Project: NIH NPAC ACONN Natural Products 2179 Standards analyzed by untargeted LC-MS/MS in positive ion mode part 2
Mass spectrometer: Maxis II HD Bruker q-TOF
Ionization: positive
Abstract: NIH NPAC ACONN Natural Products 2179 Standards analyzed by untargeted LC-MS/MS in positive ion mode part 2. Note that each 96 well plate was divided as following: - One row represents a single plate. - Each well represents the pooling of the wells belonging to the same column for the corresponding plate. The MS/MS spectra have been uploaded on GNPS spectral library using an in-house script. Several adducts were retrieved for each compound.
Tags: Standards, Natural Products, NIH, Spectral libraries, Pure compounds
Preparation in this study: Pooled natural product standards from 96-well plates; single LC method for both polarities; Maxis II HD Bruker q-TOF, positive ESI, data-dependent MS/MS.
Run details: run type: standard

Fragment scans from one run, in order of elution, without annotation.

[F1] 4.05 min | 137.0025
86.9917: 999,
95.0087: 839,
95.9980: 635,
77.9865: 514,
104.0130: 209,
107.9941: 140,
86.0007: 118,
76.9983: 79,
87.9929: 77,
125.0089: 66,
109.9902: 64,
77.9487: 62,
116.9968: 61,
116.0065: 60,
97.0046: 59,
105.0449: 50,
78.0101: 41,
98.0072: 41,
79.8824: 40,
91.9380: 39

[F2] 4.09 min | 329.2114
329.2112: 999,
171.0844: 106,
276.0999: 101,
287.3123: 94,
172.9272: 79,
227.0069: 77,
175.9032: 75,
208.9381: 64,
170.9174: 55,
193.9104: 53,
174.9114: 51,
184.2003: 46,
268.9407: 45,
105.0341: 32

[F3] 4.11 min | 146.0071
95.0078: 999,
86.9930: 674,
90.9481: 357,
96.0026: 326,
77.9877: 245,
86.0075: 206,
104.0151: 177,
125.0099: 145,
88.9667: 129,
78.1015: 128,
92.9494: 101,
116.9033: 83,
126.9749: 83,
70.9556: 63,
104.0688: 58

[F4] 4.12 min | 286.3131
286.3111: 999,
159.0787: 169,
131.0835: 164,
173.0932: 156,
91.0545: 114,
115.0063: 108,
269.0166: 105,
154.0397: 101,
157.0614: 94,
115.0503: 93,
237.0283: 81,
133.9952: 79,
71.0850: 76,
129.0716: 72,
144.0568: 57,
197.1366: 52

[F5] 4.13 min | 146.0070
86.9895: 999,
95.9973: 908,
77.9865: 788,
116.0070: 783,
95.0073: 761,
85.9999: 598,
76.9997: 520,
74.0112: 302,
80.9611: 297,
125.0091: 204

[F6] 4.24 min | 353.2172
305.2150: 999,
287.1997: 622,
145.1022: 562,
353.2148: 453,
269.1924: 443,
131.0877: 438,
93.0719: 332,
143.0850: 320,
306.2131: 257,
121.0658: 220,
95.0825: 211,
270.1898: 210,
288.2109: 208,
123.0770: 204,
160.1199: 172,
107.0839: 164,
171.1161: 154,
159.1223: 150,
130.0804: 145,
129.0772: 141,
149.1004: 140,
201.1274: 132,
147.0838: 127,
275.2123: 123,
147.1199: 114,
231.1171: 110,
135.0788: 107,
105.0467: 107,
263.1932: 105,
135.1041: 103,
273.1921: 103,
173.1381: 102,
157.0996: 100,
132.0881: 98,
187.1499: 97,
95.0480: 95

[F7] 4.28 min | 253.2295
253.2267: 999,
71.0596: 288,
188.9250: 85,
196.2082: 79,
130.9240: 71,
182.1901: 67,
192.9200: 62,
212.9335: 62,
147.9537: 55,
135.0002: 52,
158.9459: 45,
180.0445: 43,
211.9462: 40,
127.0882: 39,
80.0612: 36,
140.9365: 36,
189.0071: 36,
170.9157: 34,
122.9427: 33,
201.0593: 31,
134.0615: 29,
174.1000: 29,
206.9319: 26

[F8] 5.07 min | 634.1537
634.1566: 999,
80.9455: 33,
357.0631: 31,
227.0406: 30,
123.0004: 24,
79.0111: 24,
191.1302: 21,
619.2612: 21,
86.0826: 20,
117.0206: 19,
376.8766: 19,
312.9768: 18,
174.9917: 18,
503.4191: 17,
313.1430: 15,
283.2705: 14,
293.2164: 14,
190.9014: 14,
162.8560: 13,
224.8903: 13,
471.0943: 13,
379.2041: 13,
630.9765: 12,
598.4531: 11,
620.3747: 11,
343.0127: 11,
347.7810: 10,
167.0596: 10,
124.0371: 10,
339.1662: 10,
288.0133: 10,
434.0954: 10,
226.0673: 10,
420.3511: 10,
495.5689: 10,
384.7408: 9

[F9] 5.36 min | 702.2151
299.0623: 999,
355.0703: 940,
225.0432: 706,
285.0119: 579,
223.0638: 577,
371.1006: 495,
359.0296: 376,
429.0915: 364,
356.0716: 259,
167.0558: 218,
91.0569: 215,
300.0622: 180,
297.0817: 144,
445.1203: 132,
286.0144: 131,
357.0651: 124,
281.0523: 120,
430.0913: 119,
372.0974: 117,
149.0462: 116,
266.9980: 113,
373.0848: 110,
283.0308: 103,
73.0446: 102,
303.0136: 99,
301.0618: 99,
360.0303: 79,
431.0880: 77,
224.0635: 76,
226.0470: 74,
446.1200: 73,
164.0955: 57,
207.0320: 52,
341.0184: 42,
74.0496: 41,
298.0817: 40

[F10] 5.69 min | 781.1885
781.1921: 999,
301.0588: 44,
225.0445: 42,
361.0244: 17,
277.1373: 17,
492.1611: 17,
74.0504: 17,
178.1324: 16,
299.0649: 15,
160.0039: 15,
177.1156: 14,
357.0722: 13,
501.2230: 13,
226.0450: 13,
228.0231: 13,
296.8874: 12,
270.9770: 12,
286.8069: 12,
617.3707: 12,
363.0186: 12,
437.3286: 11,
215.0647: 11,
152.0310: 11,
372.0793: 11,
354.9851: 10,
236.8938: 10,
73.0456: 10,
149.0694: 10,
158.9597: 10,
594.0297: 10,
275.8813: 9,
468.2263: 9,
626.0997: 9,
268.9950: 9,
311.8800: 9,
695.0093: 9

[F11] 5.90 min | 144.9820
121.9660: 999,
131.9625: 438,
100.9563: 112,
80.9387: 79,
117.0072: 77,
90.9424: 61,
98.9510: 54,
108.9482: 49

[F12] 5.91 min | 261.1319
261.1318: 999,
194.0100: 118,
245.1615: 72,
203.8861: 62,
200.0446: 60,
170.9982: 57,
159.1041: 54,
107.0493: 53,
135.0813: 53,
136.0661: 51,
185.0415: 46,
232.9973: 46,
251.9057: 46,
74.9366: 42,
133.9762: 40,
220.8817: 38,
116.9688: 37,
156.0619: 35,
142.9466: 33,
192.8697: 31,
140.9515: 29,
156.9459: 28,
132.9887: 25,
189.0053: 23

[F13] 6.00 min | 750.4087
709.3840: 999,
710.3877: 378,
711.3831: 303,
693.3524: 163,
695.3525: 58,
694.3569: 57,
712.3849: 44,
331.1455: 34

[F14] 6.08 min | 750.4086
709.3846: 999,
710.3887: 397,
711.3867: 290,
693.3558: 139,
694.3456: 48,
712.3879: 46,
333.0682: 46,
695.3494: 43

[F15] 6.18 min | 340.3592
340.3589: 999,
84.0816: 73,
131.0922: 54,
282.0864: 53,
189.0008: 49,
105.0706: 49,
255.0623: 40,
185.9469: 39,
323.1507: 36,
80.9493: 35,
155.1507: 29,
322.3479: 29,
129.0439: 24

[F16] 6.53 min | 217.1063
217.1034: 999,
90.9769: 137,
173.1148: 135,
153.9382: 101,
112.9015: 69,
135.9240: 44

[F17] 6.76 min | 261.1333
261.1313: 999,
170.9989: 103,
107.9656: 73,
121.0688: 58,
151.1119: 51,
115.0546: 50,
185.9525: 48,
194.0093: 48,
210.8844: 48,
143.8837: 45,
141.0645: 42,
233.8970: 42,
134.9303: 41,
74.9340: 38,
163.0983: 37,
227.1427: 35,
164.0778: 31,
200.9534: 31,
142.0791: 28,
131.0404: 25,
247.8891: 24,
220.8716: 23,
251.9099: 22,
193.9063: 21,
115.9663: 21,
118.9759: 17

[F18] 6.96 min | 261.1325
261.1302: 999,
170.9917: 128,
245.1599: 98,
115.9619: 92,
191.0005: 69,
161.0952: 59,
152.9867: 55,
128.0615: 53,
189.0832: 53,
176.0004: 49,
148.0906: 44,
145.0664: 42,
105.0683: 42,
170.9684: 41,
188.1095: 38,
233.9002: 37,
159.0828: 36,
246.9035: 36,
151.0796: 33,
152.9503: 33,
132.9676: 33,
179.1079: 32,
228.0646: 32,
182.9116: 31,
92.9482: 29,
175.0793: 29,
246.8729: 26,
190.1687: 26,
238.0803: 26,
133.0640: 23,
191.9799: 23,
79.0135: 22

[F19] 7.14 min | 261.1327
261.1307: 999,
152.9861: 123,
170.9984: 122,
192.8748: 84,
163.1038: 67,
189.0778: 64,
117.0698: 59,
100.0766: 55,
194.0089: 54,
148.0782: 51,
204.1010: 51,
119.9702: 48,
210.8963: 44,
182.9377: 43,
116.9573: 39,
128.8337: 39,
238.0041: 37,
122.0616: 34,
227.1435: 34,
162.9774: 33,
144.0862: 31,
160.0826: 28,
230.8609: 22

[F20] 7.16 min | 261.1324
261.1289: 999,
164.1087: 114,
194.0127: 112,
233.9011: 50,
136.0755: 45,
200.9530: 44,
74.9353: 42,
145.0626: 40,
105.0689: 39,
105.0307: 39,
116.9728: 32,
164.0697: 29,
173.1315: 27,
119.0416: 26,
171.1041: 25,
91.0551: 24,
153.9883: 24,
204.1019: 24,
176.0019: 23,
204.0084: 23,
190.9868: 21,
110.9558: 18,
219.1234: 18,
102.9375: 18,
132.0569: 16

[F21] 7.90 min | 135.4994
90.9473: 999,
95.0085: 780,
108.9584: 473,
95.9984: 401,
104.0170: 357,
86.0020: 207,
71.9286: 203,
86.9914: 192,
72.9365: 188,
86.0183: 166,
116.0068: 153,
102.9511: 114,
100.9438: 91,
77.9880: 88,
87.9049: 81,
108.9403: 75,
90.9146: 72,
88.9615: 62,
116.9081: 62,
129.9391: 52,
74.9493: 46,
70.9622: 45,
97.0034: 41

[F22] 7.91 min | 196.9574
134.9555: 999,
152.9731: 208,
138.9521: 108,
154.9476: 107,
118.9287: 103,
141.9605: 99,
124.1152: 87,
107.9525: 80,
168.9627: 80,
150.9529: 80,
157.0158: 71,
90.9445: 64,
141.0204: 61,
108.9173: 60,
79.0218: 59,
136.9188: 59,
182.9142: 55,
91.9453: 53,
120.9433: 51,
180.9645: 51,
196.9591: 46,
140.9997: 44,
101.9472: 43,
153.9410: 43,
137.9737: 42,
131.9698: 40,
87.9043: 34,
121.9094: 32

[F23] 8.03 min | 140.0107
99.0035: 999,
97.0069: 933,
124.9633: 370,
125.9721: 220,
78.9919: 167,
80.9913: 139,
108.9884: 136,
125.0023: 135,
78.9579: 124,
99.9992: 111,
117.0154: 93,
76.9592: 91,
79.0172: 90,
122.9695: 78,
109.9772: 77,
118.9938: 68,
109.9923: 67,
87.9895: 66,
101.0021: 66,
82.9963: 65,
92.9868: 65,
88.9949: 56,
123.9759: 55,
104.9690: 53,
137.0145: 52,
115.0171: 43,
106.9524: 41

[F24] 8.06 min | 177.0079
95.0093: 999,
104.0140: 530,
86.0029: 303,
96.0038: 252,
116.0062: 212,
86.9950: 206,
117.0052: 173,
105.0127: 137,
118.0005: 114,
147.0055: 88,
125.0118: 82,
108.9955: 81,
87.9976: 72,
126.0087: 72,
77.9863: 64,
77.9948: 61,
146.0087: 61,
76.9978: 60,
97.0020: 56,
79.0200: 38,
107.9951: 33

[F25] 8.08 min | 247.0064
159.0073: 999,
187.0028: 598,
143.0133: 484,
186.9291: 457,
171.9059: 272,
168.9928: 270,
143.9830: 261,
168.9176: 173,
153.8951: 163,
140.9960: 143,
125.0014: 132,
189.9167: 72,
171.9792: 58,
127.9911: 45,
109.9790: 43,
108.9159: 41,
90.9026: 37,
188.0078: 36,
144.9361: 35,
160.0129: 33,
166.9947: 30

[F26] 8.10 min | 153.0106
97.0073: 999,
78.9966: 410,
72.9370: 389,
90.9482: 363,
104.9952: 303,
110.0210: 290,
140.9790: 231,
141.0169: 209,
123.0084: 175,
79.0196: 175,
101.0140: 153,
87.9060: 149,
118.0178: 134,
88.9879: 125,
106.9740: 117,
150.9514: 114,
88.9680: 112,
108.9609: 104,
138.9976: 103,
90.9790: 95,
109.0119: 86,
134.9205: 83,
132.0113: 72,
70.9570: 69,
105.9685: 61,
125.0000: 58,
122.9679: 57,
138.9528: 55,
100.9432: 54,
135.9279: 53,
115.0171: 50,
117.9143: 50,
125.9567: 48,
98.9589: 48,
141.9874: 43,
142.9962: 43

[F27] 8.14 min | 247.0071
159.0071: 999,
187.0016: 853,
143.0117: 392,
168.9917: 299,
171.9052: 275,
186.9280: 233,
143.9827: 230,
125.0011: 189,
168.9207: 170,
140.9960: 154,
153.8940: 151,
90.9024: 133,
125.9725: 104,
189.9169: 78,
160.0087: 63,
108.9130: 49,
204.9385: 48,
127.9870: 39,
126.9274: 37,
142.9869: 33,
171.9764: 31

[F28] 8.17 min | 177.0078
95.0088: 999,
104.0144: 816,
96.0060: 412,
116.0073: 366,
86.0021: 347,
86.9963: 238,
117.0057: 215,
125.0113: 174,
117.9996: 157,
97.0023: 144,
76.9966: 124,
126.0081: 107,
105.0108: 81,
174.9845: 81,
108.9926: 81,
87.9992: 81,
77.9891: 79,
147.0050: 57,
146.0090: 35,
108.0093: 34,
107.9908: 33,
81.0154: 32

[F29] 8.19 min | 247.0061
159.0084: 999,
187.0013: 505,
143.0115: 381,
143.9839: 305,
186.9291: 269,
168.9919: 268,
125.0011: 230,
168.9190: 221,
171.9051: 188,
153.8958: 174,
140.9960: 129,
90.9037: 62,
99.0004: 61,
189.9152: 56,
108.9134: 48,
204.9399: 38,
80.9921: 38,
158.9709: 38,
171.9802: 38,
125.9761: 34,
126.9248: 33

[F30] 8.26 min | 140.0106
97.0080: 999,
99.0030: 531,
78.9957: 416,
124.9635: 288,
88.9908: 268,
119.0190: 233,
80.9909: 202,
79.0220: 152,
110.9840: 114,
132.0069: 114,
115.0200: 111,
103.9793: 110,
125.9764: 101,
127.9688: 89,
96.9692: 84,
93.9765: 83,
92.9751: 79,
108.9751: 73,
127.9511: 63,
104.9932: 59,
125.0027: 48
